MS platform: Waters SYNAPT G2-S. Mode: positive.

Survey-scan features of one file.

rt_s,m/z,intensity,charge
894,813.958,2.4e4,-
894,814.414,2.3e4,-
894,746.213,2.1e4,3
894,746.633,1.9e4,-
894,746.126,1.7e4,3
894,828.964,1.7e4,3
894,828.783,1.6e4,-
894,689.117,1.5e4,-
894,828.875,1.5e4,-
894,688.967,1.4e4,-
894,829.056,1.4e4,-
894,828.693,1.4e4,-
894,759.802,1.4e4,-
894,814.508,1.4e4,-
894,813.868,1.3e4,-
894,746.715,1.2e4,-
894,688.890,1.1e4,-
894,829.148,1.0e4,-
894,828.601,9.8e3,-
894,759.962,9.4e3,-
894,759.713,9.1e3,-
899,158.129,9.5e3,-
903,605.307,3.0e4,2
908,404.174,9.9e3,1
908,829.094,9.3e3,-
912,551.300,3.8e4,2
916,203.150,1.2e5,1
916,116.071,9.2e3,-
920,832.237,7.1e4,1
920,239.114,1.3e4,1
920,298.187,1.2e4,1
932,627.198,8.1e3,1
937,246.181,7.9e4,1
946,815.648,1.2e4,1
949,355.069,2.9e4,1
949,341.017,1.6e4,1
949,829.663,1.2e4,1
949,841.663,1.2e4,1
949,803.648,9.3e3,1
953,281.050,2.1e4,-
953,843.678,1.6e4,1
953,817.663,1.5e4,1
953,429.087,1.2e4,1
957,831.678,1.6e4,1
961,845.694,1.8e4,1
1018,759.219,4.5e4,-
1032,758.219,6.7e4,-
1032,760.218,3.7e4,1
1044,686.199,2.7e4,-
1056,687.199,1.2e4,-
1060,684.200,5.6e4,1
1076,612.180,1.0e4,-
